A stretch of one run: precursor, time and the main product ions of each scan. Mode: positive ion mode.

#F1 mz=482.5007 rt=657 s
464.5199   42 / 371.0787   25 / 286.3089   19 / 282.3096   23 / 258.2754   38 / 255.2869   26 / 254.2847   100 / 232.2550   24 / 230.2514   19 / 226.2508   20 / 158.9682   25 / 129.9833   19 / 121.0593   21 / 90.9841   21

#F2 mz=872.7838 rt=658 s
608.8774   17 / 600.8432   17 / 597.8712   17 / 498.9077   22 / 472.9041   20 / 469.9284   18 / 430.9063   20 / 411.9225   17 / 394.1916   17 / 362.9229   30 / 336.9252   16 / 310.9210   20 / 305.9753   17 / 226.9491   100

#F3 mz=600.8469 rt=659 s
598.6500   13 / 430.9176   34 / 397.8805   13 / 393.3307   16 / 362.9237   45 / 362.6841   13 / 325.2132   12 / 295.9425   12 / 294.9357   28 / 268.9384   12 / 226.9503   100 / 210.1334   12 / 158.9627   32 / 133.1055   12

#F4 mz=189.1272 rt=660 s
175.1346   16 / 174.1252   15 / 172.1110   14 / 160.8098   10 / 160.1114   16 / 159.0894   14 / 151.0641   11 / 150.1236   20 / 149.1204   27 / 148.1140   20 / 146.1002   17 / 145.0899   17 / 135.0969   17 / 134.0963   100

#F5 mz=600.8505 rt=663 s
597.4268   11 / 566.8912   18 / 495.3793   12 / 431.9193   14 / 430.9182   34 / 424.3193   10 / 363.9307   9 / 362.9292   27 / 294.9441   26 / 265.9753   10 / 226.9542   100 / 221.1406   9 / 158.9636   36 / 109.1047   10

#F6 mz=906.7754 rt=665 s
702.8669   11 / 634.8797   27 / 566.8894   20 / 553.2426   7 / 498.8993   40 / 431.9169   13 / 430.9144   100 / 362.9272   35 / 294.9342   8 / 277.1535   8 / 227.9520   7 / 226.9504   41 / 158.9642   23 / 90.9782   7

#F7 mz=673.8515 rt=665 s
652.5872   17 / 642.8574   17 / 447.8914   17 / 430.9061   21 / 336.9269   38 / 307.0972   17 / 277.2396   17 / 265.9589   61 / 242.9222   22 / 226.9504   100 / 216.9120   17 / 200.9501   50 / 158.9663   62 / 150.1276   28

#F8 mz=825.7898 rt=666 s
673.8750   18 / 624.8459   44 / 608.8823   23 / 556.8517   42 / 498.9073   28 / 489.8845   19 / 488.8753   29 / 469.9179   20 / 430.9109   60 / 420.8740   26 / 362.9197   34 / 336.9235   18 / 226.9519   100 / 158.9617   30

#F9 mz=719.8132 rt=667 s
498.9036   13 / 488.8772   11 / 473.3115   11 / 472.8967   11 / 362.9214   26 / 336.9243   18 / 311.9247   12 / 310.9063   11 / 294.9345   12 / 270.9656   19 / 243.9394   17 / 242.9244   11 / 226.9512   100 / 158.9637   32

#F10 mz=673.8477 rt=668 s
642.4127   21 / 336.9287   47 / 294.9399   20 / 268.9404   32 / 266.9602   25 / 265.9599   100 / 242.9195   19 / 239.0885   20 / 226.9499   77 / 200.9517   47 / 197.9763   24 / 158.9637   35 / 150.1310   33 / 129.9885   33

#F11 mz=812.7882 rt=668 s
666.8530   12 / 609.9160   11 / 608.8754   21 / 540.8901   25 / 537.9111   20 / 498.8952   16 / 472.8983   17 / 435.0636   12 / 430.9033   17 / 391.3159   12 / 362.9299   14 / 295.9627   15 / 226.9480   69 / 150.1267   100

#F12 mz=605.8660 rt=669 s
338.2063   22 / 336.9248   52 / 305.9538   21 / 297.2238   23 / 265.9604   79 / 242.9303   20 / 226.9483   93 / 223.1343   19 / 200.9500   100 / 177.0406   20 / 172.1313   18 / 145.0990   22 / 132.9823   21 / 129.9865   47

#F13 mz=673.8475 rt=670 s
469.9276   19 / 430.9211   41 / 401.9369   21 / 362.9558   26 / 336.9264   42 / 284.2953   21 / 265.9621   100 / 227.9552   23 / 226.9513   80 / 200.9517   67 / 163.0047   22 / 158.9586   32 / 151.1271   20 / 150.1270   37

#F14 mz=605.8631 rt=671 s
603.3845   17 / 602.5557   16 / 336.9314   35 / 319.1934   16 / 267.1204   15 / 266.9586   24 / 265.9632   67 / 240.9537   17 / 227.9582   15 / 226.9494   82 / 200.9527   100 / 191.0644   15 / 159.1127   17 / 129.9892   35

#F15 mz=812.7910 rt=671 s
712.9352   17 / 608.8657   18 / 540.8941   37 / 538.9030   30 / 537.9172   23 / 472.9034   28 / 469.9220   21 / 401.9347   19 / 362.9247   28 / 294.9364   22 / 265.9619   19 / 227.9465   16 / 226.9496   72 / 150.1271   100

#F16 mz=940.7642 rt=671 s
838.8599   15 / 751.1408   14 / 666.8578   14 / 634.8727   12 / 566.8892   14 / 430.9106   64 / 393.3458   16 / 362.9641   15 / 362.9275   27 / 294.9373   17 / 265.9628   14 / 227.9552   24 / 226.9490   100 / 158.9624   16

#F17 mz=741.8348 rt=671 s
502.8814   21 / 470.9279   21 / 430.9127   25 / 404.9146   22 / 401.9420   32 / 362.9288   49 / 336.9242   61 / 266.9673   27 / 265.9608   54 / 229.9517   22 / 227.9535   27 / 226.9489   100 / 200.9527   34 / 158.9621   63

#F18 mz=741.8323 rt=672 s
556.9305   14 / 480.9177   14 / 442.3357   16 / 436.9527   14 / 401.9303   31 / 362.9232   32 / 336.9306   18 / 277.2144   15 / 266.9771   16 / 265.9625   61 / 228.9521   25 / 226.9505   100 / 200.9514   81 / 158.9639   23

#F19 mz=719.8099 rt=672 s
541.8822   19 / 469.9267   28 / 466.3351   21 / 448.9569   21 / 433.3329   19 / 381.3007   35 / 362.9216   19 / 311.9250   25 / 306.1368   19 / 265.9626   33 / 243.9393   29 / 226.9494   100 / 200.9448   29 / 158.9644   44

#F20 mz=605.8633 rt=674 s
519.2542   16 / 444.3577   17 / 363.2942   19 / 336.9255   22 / 282.3221   31 / 265.9630   75 / 264.9258   16 / 264.2654   23 / 226.9512   69 / 221.1133   20 / 200.9537   100 / 158.9633   26 / 132.9874   19 / 129.9885   54

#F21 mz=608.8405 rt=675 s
472.9838   18 / 472.9087   29 / 430.9203   16 / 406.9343   17 / 404.9134   42 / 363.9385   25 / 362.9288   27 / 336.9311   100 / 333.9525   21 / 270.9730   21 / 265.9594   37 / 226.9524   57 / 200.9532   77 / 158.9640   28

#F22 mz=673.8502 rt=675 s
431.9275   17 / 430.9312   26 / 362.9316   18 / 336.9279   38 / 299.1414   19 / 294.9384   16 / 278.2772   17 / 265.9640   79 / 242.9220   17 / 226.9521   58 / 221.1554   17 / 200.9518   100 / 197.9867   17 / 129.9905   19

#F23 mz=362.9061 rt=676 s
361.1808   9 / 348.0272   11 / 317.2055   11 / 310.6996   10 / 241.0554   11 / 240.0576   14 / 232.0665   11 / 230.0680   16 / 226.9511   37 / 161.0232   9 / 159.0016   11 / 158.9648   100 / 148.1128   14 / 90.9801   13

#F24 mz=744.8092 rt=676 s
677.5439   38 / 670.9525   22 / 566.8972   24 / 540.9544   23 / 540.8987   52 / 472.9091   54 / 469.9316   34 / 430.9132   25 / 404.9156   100 / 362.9721   21 / 336.9304   28 / 265.9644   29 / 226.9522   55 / 158.9607   34

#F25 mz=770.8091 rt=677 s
702.8755   3 / 634.8813   5 / 566.8912   6 / 498.9020   8 / 437.2257   4 / 431.9344   4 / 430.9161   33 / 363.9356   6 / 362.9289   42 / 294.9393   27 / 255.9337   3 / 227.9575   5 / 226.9533   100 / 158.9650   12

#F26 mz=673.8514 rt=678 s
515.8952   23 / 444.9330   24 / 423.1668   20 / 404.9084   32 / 336.9257   61 / 334.9172   20 / 265.9635   65 / 242.9192   19 / 226.9509   100 / 200.9512   81 / 197.9738   20 / 158.9666   52 / 150.1248   22 / 129.9916   23

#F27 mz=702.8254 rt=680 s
430.9109   13 / 362.9229   23 / 294.9388   14 / 226.9498   100 / 158.9651   11

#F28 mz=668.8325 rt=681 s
666.5461   11 / 567.8953   11 / 566.8860   28 / 498.9635   11 / 498.8987   15 / 463.8899   11 / 430.9116   40 / 362.9238   58 / 294.9373   24 / 243.9347   12 / 228.9568   23 / 227.9521   10 / 226.9510   100 / 158.9619   23

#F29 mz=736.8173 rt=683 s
734.6125   15 / 634.9388   21 / 566.9335   27 / 530.9074   13 / 498.9529   18 / 431.9633   16 / 431.0312   13 / 430.9640   29 / 362.9674   38 / 294.9759   14 / 265.9863   13 / 235.1914   15 / 226.9718   100 / 158.9811   28

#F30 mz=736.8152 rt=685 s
702.9778   12 / 702.9340   19 / 634.9306   17 / 600.9064   12 / 566.9456   16 / 498.9475   24 / 446.9254   11 / 430.9615   41 / 369.2406   11 / 362.9620   47 / 294.9627   17 / 226.9740   100 / 158.9776   23 / 90.9954   11

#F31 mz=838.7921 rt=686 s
770.9078   8 / 692.9639   7 / 634.9045   10 / 566.9158   25 / 498.9255   66 / 432.9388   9 / 431.9425   12 / 430.9326   83 / 363.9513   8 / 362.9436   100 / 294.9523   23 / 227.9657   7 / 226.9615   71 / 158.9706   13

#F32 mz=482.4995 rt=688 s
364.0074   72 / 361.2369   68 / 335.2242   71 / 295.3655   96 / 283.3104   83 / 268.3346   78 / 259.3091   71 / 258.3182   97 / 230.0873   84 / 226.9893   100 / 226.2871   64 / 160.9934   70 / 159.9949   68 / 143.1814   63

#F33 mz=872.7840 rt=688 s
838.9699   20 / 634.9677   24 / 602.9285   18 / 600.9492   18 / 579.2291   21 / 566.9750   28 / 498.9592   33 / 430.9802   70 / 381.3557   20 / 363.9937   22 / 362.9790   63 / 227.9939   27 / 226.9882   100 / 135.0181   19

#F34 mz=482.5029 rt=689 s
464.5680   53 / 450.7870   27 / 408.4863   28 / 351.0146   29 / 321.1643   24 / 286.3371   25 / 269.3260   27 / 265.9950   25 / 255.3137   34 / 254.3083   100 / 230.0851   27 / 197.0984   26 / 140.9726   25 / 130.0033   28

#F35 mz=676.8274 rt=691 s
472.9005   100 / 469.9294   26 / 447.9052   19 / 404.9103   73 / 401.9376   25 / 362.9278   19 / 336.9279   49 / 294.9341   24 / 270.9693   19 / 265.9617   60 / 226.9507   45 / 200.9496   37 / 158.9658   35 / 129.9852   19

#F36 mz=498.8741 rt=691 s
474.0892   4 / 427.9465   3 / 320.9002   3 / 294.9375   4 / 251.0932   4 / 227.9566   8 / 227.1734   4 / 227.1487   4 / 226.9507   76 / 162.9445   4 / 161.1963   4 / 159.9691   17 / 158.9641   100 / 90.9778   4

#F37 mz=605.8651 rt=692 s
517.4384   11 / 455.2867   13 / 451.3291   13 / 444.3841   13 / 425.3567   13 / 336.9300   30 / 265.9596   67 / 242.9143   12 / 235.1240   11 / 226.9524   63 / 200.9523   100 / 158.9632   34 / 135.0046   14 / 129.9875   19

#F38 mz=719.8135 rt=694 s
651.5435   22 / 605.4548   20 / 566.9000   23 / 561.1276   19 / 514.8845   24 / 498.8948   36 / 469.9256   23 / 447.9015   56 / 430.9131   48 / 362.9276   50 / 270.9739   21 / 265.9620   22 / 244.9240   19 / 226.9509   100

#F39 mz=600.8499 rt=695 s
566.8942   14 / 462.8663   9 / 430.9109   34 / 362.9231   32 / 319.2184   9 / 294.9382   10 / 283.2594   9 / 262.2573   9 / 244.2115   10 / 227.1567   9 / 226.9506   100 / 195.1129   9 / 158.9630   28 / 95.0934   11

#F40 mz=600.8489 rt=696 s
552.3925   10 / 498.9039   20 / 430.9086   43 / 416.2940   10 / 362.9214   49 / 362.8526   10 / 329.2470   11 / 294.9341   14 / 228.9572   11 / 226.9497   100 / 173.1374   12 / 159.1140   11 / 124.1234   11 / 113.0922   14

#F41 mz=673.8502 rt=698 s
595.0161   17 / 452.3602   17 / 379.9221   22 / 362.9239   28 / 336.9199   100 / 311.0042   19 / 266.9639   30 / 265.9626   65 / 226.9497   89 / 200.9508   82 / 173.0173   18 / 159.9671   18 / 158.9626   52 / 129.9908   27

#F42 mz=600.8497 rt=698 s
570.3633   10 / 498.8964   19 / 431.9075   14 / 430.9108   48 / 362.9229   46 / 296.9420   10 / 295.1067   10 / 226.9823   11 / 226.9500   100 / 200.9583   11 / 181.0828   10 / 158.9608   17 / 135.1147   12 / 111.1160   10

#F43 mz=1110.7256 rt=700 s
974.8393   22 / 908.8455   17 / 838.8465   47 / 770.8587   42 / 703.8530   17 / 702.8639   56 / 686.4435   16 / 634.8809   50 / 566.8926   53 / 499.9087   16 / 498.9017   16 / 430.9160   60 / 362.9253   25 / 226.9530   100

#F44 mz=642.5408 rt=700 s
622.6440   30 / 515.8901   33 / 430.9186   31 / 404.2155   30 / 401.9499   31 / 338.9681   33 / 262.2607   37 / 243.9374   39 / 226.9526   100 / 209.1326   31 / 200.9531   33 / 178.1645   34 / 158.9651   40 / 157.1100   31

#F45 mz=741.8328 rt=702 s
446.8747   15 / 404.9112   14 / 401.9397   13 / 362.9355   25 / 336.9308   40 / 333.9561   17 / 265.9625   48 / 242.9264   25 / 226.9508   100 / 200.9531   29 / 160.9728   13 / 159.9744   12 / 158.9645   18 / 104.9926   13

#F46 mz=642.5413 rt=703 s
497.2881   37 / 430.9146   39 / 362.9248   74 / 283.2819   40 / 265.9601   58 / 262.2537   52 / 254.2519   38 / 242.9344   38 / 227.9607   40 / 226.9537   100 / 207.1142   37 / 180.1864   48 / 121.1106   37 / 109.1043   47

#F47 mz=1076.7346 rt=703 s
1010.3224   14 / 1008.8149   20 / 971.9955   16 / 904.2960   18 / 770.8290   25 / 664.8109   16 / 573.5214   16 / 509.3206   14 / 430.9163   15 / 367.1622   18 / 362.9437   16 / 270.9720   13 / 226.9494   100 / 200.9570   19

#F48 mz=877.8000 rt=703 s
874.8260   15 / 676.8866   16 / 566.8892   16 / 540.8888   22 / 498.9057   18 / 472.9062   29 / 469.9325   31 / 430.9192   39 / 404.9229   15 / 362.9254   20 / 265.9638   20 / 226.9515   100 / 158.9640   25 / 106.9469   14

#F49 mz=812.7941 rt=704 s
650.8530   14 / 608.8668   25 / 605.9033   15 / 540.8945   24 / 537.9199   27 / 472.8977   14 / 469.9213   15 / 446.8764   16 / 430.9242   16 / 401.9420   22 / 362.9270   16 / 226.9532   56 / 150.1282   100 / 135.1039   14

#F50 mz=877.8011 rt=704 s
605.9002   20 / 540.8884   24 / 499.9257   20 / 498.8975   25 / 472.9019   31 / 469.9299   36 / 430.9084   44 / 401.9352   32 / 362.9266   41 / 294.9349   26 / 265.9610   35 / 227.9547   21 / 226.9485   100 / 158.9657   26

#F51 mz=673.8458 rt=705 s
582.8841   13 / 454.3709   15 / 453.3692   50 / 452.3712   71 / 447.9246   15 / 362.9282   13 / 336.9233   28 / 266.9661   20 / 265.9612   93 / 242.9264   14 / 226.9515   100 / 201.9448   14 / 200.9532   39 / 145.1000   12

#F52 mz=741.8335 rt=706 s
540.8848   23 / 452.3585   20 / 430.9101   38 / 404.9124   27 / 401.9414   31 / 381.2955   17 / 336.9253   53 / 268.9763   17 / 265.9610   100 / 226.9514   61 / 200.9500   17 / 158.9652   35 / 135.0992   19 / 129.9832   17

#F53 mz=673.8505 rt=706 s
453.3600   36 / 452.3616   99 / 362.9263   24 / 336.9211   42 / 268.9375   28 / 265.9610   92 / 242.1019   19 / 230.9252   19 / 226.9516   100 / 200.9524   63 / 174.9380   19 / 159.9678   20 / 158.9668   18 / 129.9877   18

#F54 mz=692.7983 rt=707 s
636.4581   16 / 557.3069   20 / 495.1452   15 / 420.8844   16 / 404.9178   19 / 362.9125   16 / 354.9025   17 / 353.1313   16 / 352.9044   15 / 336.9259   39 / 294.9340   63 / 265.9699   22 / 226.9496   100 / 216.9209   23

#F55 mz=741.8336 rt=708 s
469.9271   19 / 442.8767   16 / 430.9099   17 / 404.9120   20 / 401.9381   22 / 362.9272   26 / 336.9260   18 / 265.9594   34 / 243.9344   18 / 243.1301   19 / 242.9253   27 / 226.9489   100 / 200.9488   22 / 158.9637   35

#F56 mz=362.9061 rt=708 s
361.1218   9 / 346.3970   6 / 277.7184   13 / 253.1637   10 / 240.0585   12 / 232.0487   6 / 231.0564   8 / 230.0564   16 / 226.9481   28 / 217.0336   5 / 192.1708   5 / 179.0633   10 / 158.9616   100 / 90.9784   9

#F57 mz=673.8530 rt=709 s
453.3622   63 / 452.3587   55 / 404.9037   28 / 401.9195   20 / 336.9196   26 / 294.9315   30 / 268.9613   17 / 265.9575   75 / 227.9494   18 / 226.9501   100 / 200.9479   94 / 197.9688   24 / 193.9959   17 / 129.9867   32

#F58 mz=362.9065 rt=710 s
295.1079   14 / 268.2967   19 / 242.0522   19 / 240.0520   27 / 232.0730   17 / 231.0615   18 / 227.9561   17 / 226.9460   41 / 207.0442   23 / 189.1692   18 / 185.9775   15 / 158.9615   100 / 149.1190   15 / 90.9746   36

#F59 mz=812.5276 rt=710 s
401.9384   4 / 336.9251   4 / 226.9471   12 / 151.1282   13 / 150.1254   100 / 135.1023   4

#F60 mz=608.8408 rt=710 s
606.3274   14 / 472.8997   14 / 430.9145   16 / 405.9096   13 / 404.9081   29 / 401.9378   19 / 336.9210   100 / 294.9350   15 / 270.9731   15 / 265.9595   26 / 226.9469   46 / 200.9493   50 / 198.9549   12 / 158.9629   24

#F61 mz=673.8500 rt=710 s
653.4344   17 / 453.3576   45 / 452.3517   92 / 447.8964   24 / 437.1789   17 / 430.9042   19 / 401.9286   18 / 362.9135   52 / 336.9203   30 / 265.9588   48 / 226.9459   100 / 200.9503   85 / 158.9615   91 / 130.0043   18

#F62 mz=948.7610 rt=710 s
809.8608   20 / 693.8694   17 / 634.8697   21 / 608.8649   27 / 605.9133   20 / 582.8507   17 / 566.8776   25 / 537.9007   16 / 498.9037   18 / 472.9002   19 / 430.9026   29 / 242.9254   24 / 226.9474   100 / 135.0143   15

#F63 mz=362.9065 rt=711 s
361.2692   19 / 305.1376   25 / 302.1483   20 / 247.0818   19 / 233.0682   17 / 232.0616   42 / 230.0616   33 / 227.9587   19 / 226.9531   64 / 205.1180   20 / 160.9682   30 / 159.9774   20 / 158.9649   100 / 90.9779   60

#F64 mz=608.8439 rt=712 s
472.9178   36 / 430.9242   28 / 404.9218   70 / 401.9355   30 / 338.9718   31 / 336.9316   100 / 310.3044   21 / 302.7193   26 / 265.9610   63 / 242.9308   40 / 226.9522   47 / 201.9591   20 / 200.9533   70 / 175.9541   21

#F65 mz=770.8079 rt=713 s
634.9197   8 / 566.9249   6 / 498.9390   19 / 431.9393   8 / 430.9424   37 / 363.9517   9 / 362.9500   78 / 295.9692   7 / 294.9544   43 / 228.9689   6 / 227.9657   8 / 226.9659   100 / 184.0888   4 / 158.9743   9

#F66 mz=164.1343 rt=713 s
150.1320   17 / 149.1284   19 / 148.1234   28 / 147.1122   14 / 136.1163   16 / 135.1122   100 / 134.1052   43 / 132.0901   8 / 131.0787   6 / 121.0957   7 / 120.0865   8 / 117.0758   9 / 107.0837   14 / 106.0719   7

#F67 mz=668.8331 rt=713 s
634.9230   24 / 566.9359   30 / 557.9052   11 / 498.9389   32 / 453.4068   13 / 452.3904   35 / 431.9470   12 / 430.9457   59 / 422.9207   13 / 362.9487   30 / 294.9655   28 / 226.9655   100 / 185.8346   11 / 158.9734   17

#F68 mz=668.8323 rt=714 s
646.8165   13 / 634.9440   27 / 570.9380   13 / 566.9523   25 / 499.9701   12 / 498.9607   27 / 430.9677   62 / 362.9692   55 / 327.9500   13 / 294.9728   60 / 228.9773   21 / 227.9769   12 / 226.9782   100 / 158.9827   36

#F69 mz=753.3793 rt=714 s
712.4537   16 / 709.4657   32 / 689.6472   15 / 686.5208   28 / 685.5062   100 / 498.9559   18 / 430.9619   24 / 362.9680   18 / 352.9281   15 / 325.1699   17 / 281.0340   15 / 265.9897   29 / 226.9793   44 / 145.9860   14

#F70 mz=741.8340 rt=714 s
469.9923   16 / 404.0084   16 / 401.9842   35 / 362.9702   30 / 336.9651   87 / 331.7273   18 / 310.9493   33 / 265.9932   69 / 264.9585   19 / 231.0556   18 / 226.9764   100 / 200.9770   56 / 198.0053   24 / 130.0084   18

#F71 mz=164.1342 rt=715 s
162.1532   11 / 150.1448   13 / 149.1443   42 / 148.1356   29 / 147.1232   13 / 146.1044   11 / 135.1277   100 / 134.1190   64 / 121.1083   31 / 120.1005   22 / 118.0854   12 / 107.0910   12 / 106.0914   14 / 103.0791   12

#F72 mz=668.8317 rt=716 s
634.9794   26 / 566.9946   17 / 558.9431   10 / 499.9818   10 / 498.9870   41 / 431.9763   15 / 431.0474   11 / 430.9890   52 / 395.9613   14 / 394.9518   11 / 362.9875   10 / 294.9925   16 / 226.9899   100 / 158.9903   14

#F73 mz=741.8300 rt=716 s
470.0124   29 / 404.9844   48 / 402.0103   20 / 393.3833   19 / 362.9883   47 / 336.9894   91 / 335.3254   19 / 334.0080   24 / 294.9840   21 / 266.0068   82 / 226.9909   100 / 200.9851   37 / 158.9887   21 / 150.1570   20

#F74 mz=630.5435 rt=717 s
628.7971   7 / 566.9553   8 / 474.9308   7 / 366.9416   8 / 352.9372   7 / 326.9291   6 / 227.1597   7 / 226.9752   100 / 218.9561   8 / 197.1516   7 / 158.9825   7 / 151.1505   8 / 135.0969   7 / 73.0159   8

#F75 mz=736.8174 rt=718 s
695.8088   10 / 634.8778   18 / 531.8646   9 / 498.9010   27 / 466.8274   10 / 463.2138   11 / 447.9096   11 / 430.9207   28 / 362.9289   25 / 295.9453   9 / 294.9402   10 / 259.9351   10 / 226.9511   100 / 158.9673   26

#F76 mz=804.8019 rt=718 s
770.8633   31 / 634.8860   16 / 566.8834   14 / 540.8799   28 / 498.9072   18 / 432.9164   13 / 430.9167   43 / 401.9380   15 / 363.9431   14 / 362.9268   18 / 294.9365   15 / 265.9634   14 / 226.9527   100 / 158.9669   28

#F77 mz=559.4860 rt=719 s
557.4664   24 / 543.4750   24 / 540.3154   25 / 536.9944   24 / 504.9017   29 / 352.8851   25 / 226.9522   100 / 217.0107   24 / 216.9215   41 / 203.9698   28 / 198.9617   25 / 140.9593   25 / 135.0031   22 / 90.9810   25

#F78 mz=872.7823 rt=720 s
770.8554   20 / 702.8619   16 / 634.8690   32 / 630.5786   23 / 566.8893   24 / 516.5244   21 / 430.9188   38 / 427.2095   21 / 363.9339   20 / 362.9242   42 / 294.9407   19 / 265.9673   18 / 226.9509   100 / 158.9673   46

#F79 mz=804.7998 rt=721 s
771.8697   12 / 694.8188   15 / 692.8460   13 / 634.8817   14 / 566.9673   15 / 566.8927   17 / 532.8439   18 / 498.9076   16 / 469.9261   14 / 430.9180   38 / 362.9314   65 / 294.9429   15 / 228.9576   12 / 226.9528   100

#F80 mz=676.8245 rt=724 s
472.9209   57 / 471.9435   18 / 430.9351   26 / 404.9346   31 / 401.9502   41 / 362.9352   22 / 341.3173   18 / 336.9411   67 / 266.9922   18 / 265.9729   77 / 226.9610   100 / 200.9592   29 / 172.1284   18 / 158.9684   20

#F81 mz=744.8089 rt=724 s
719.8965   18 / 634.8987   25 / 608.8974   24 / 583.8976   20 / 566.8962   19 / 540.9013   21 / 472.9195   30 / 469.9426   23 / 430.9296   17 / 404.9303   32 / 401.9415   20 / 362.9442   19 / 271.9810   19 / 226.9604   100

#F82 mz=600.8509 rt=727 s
566.9879   9 / 560.0005   8 / 559.6681   12 / 558.6608   9 / 498.9891   24 / 491.4336   6 / 430.9889   48 / 422.4565   7 / 384.0071   6 / 362.9857   19 / 294.9936   12 / 243.9851   7 / 226.9910   100 / 158.9911   18

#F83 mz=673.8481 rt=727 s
631.6873   18 / 498.9868   25 / 405.0008   15 / 379.9810   23 / 336.9876   36 / 268.9815   17 / 266.0103   89 / 242.9561   16 / 226.9877   100 / 200.9883   91 / 158.9924   20 / 136.1343   24 / 131.0136   16 / 130.0145   24

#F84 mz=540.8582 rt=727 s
538.6758   45 / 537.6796   21 / 537.4547   20 / 445.4491   19 / 242.9697   19 / 226.9873   51 / 200.9877   100 / 198.0128   19 / 165.0250   18 / 162.9681   18 / 158.9898   31 / 135.0264   19 / 130.0087   38 / 119.1069   19

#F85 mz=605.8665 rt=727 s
447.9604   16 / 363.0304   12 / 362.9921   19 / 336.9845   33 / 334.0054   13 / 286.3505   13 / 284.9646   13 / 266.0073   37 / 264.3135   20 / 250.2948   24 / 226.9915   62 / 200.9858   100 / 198.0038   14 / 130.0110   17

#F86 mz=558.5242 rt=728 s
517.6019   47 / 434.9834   51 / 366.9656   44 / 354.9770   37 / 285.1633   44 / 277.9540   41 / 266.0066   38 / 226.9910   68 / 218.9675   62 / 217.9673   36 / 216.9641   70 / 200.9890   39 / 158.9951   100 / 148.9700   43

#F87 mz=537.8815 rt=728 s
284.3527   27 / 266.0081   27 / 226.9921   56 / 202.0032   20 / 200.9882   100 / 198.0090   43 / 197.1697   33 / 171.1517   22 / 169.1351   20 / 158.9968   49 / 135.1394   20 / 130.0132   64 / 119.1067   20 / 110.1291   20

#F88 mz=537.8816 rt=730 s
302.0674   25 / 294.2920   24 / 283.3378   24 / 266.0150   51 / 226.9979   65 / 203.2259   23 / 200.9911   100 / 198.0103   49 / 197.1703   26 / 158.9947   36 / 145.1337   25 / 130.0126   64 / 119.1087   24 / 63.9525   29

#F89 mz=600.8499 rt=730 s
559.6864   8 / 558.6750   14 / 499.0124   13 / 430.9992   61 / 365.0021   9 / 362.9992   28 / 299.1480   9 / 294.9958   12 / 276.9749   9 / 262.2984   9 / 245.0151   8 / 243.9850   8 / 227.9998   12 / 226.9958   100

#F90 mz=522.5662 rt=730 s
520.3674   68 / 447.3358   88 / 372.0400   67 / 333.3303   57 / 307.2256   74 / 295.2535   66 / 255.1847   66 / 247.2102   76 / 226.9955   100 / 214.0636   66 / 200.9940   72 / 176.0668   63 / 161.0065   85 / 159.0024   68

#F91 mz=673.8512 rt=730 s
501.4238   15 / 447.9861   13 / 444.0122   14 / 419.4819   15 / 404.9967   21 / 345.0712   13 / 341.3544   15 / 336.9978   23 / 294.9952   15 / 266.0161   48 / 226.9970   100 / 200.9921   69 / 198.0134   21 / 177.0295   14

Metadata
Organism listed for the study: Scleractinia
Acquired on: maXis
Preparation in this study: Scrapings from ARMS units extracted and analysed by LC-MS/MS on a Bruker maXis qTOF.
Setting: coral reef with pH gradient, Papua New Guinea
Method: maXis qTOF LC-MS
Material: ARMS unit scrapings
Project: Papua New Guinea pH gradient ARMS
Repository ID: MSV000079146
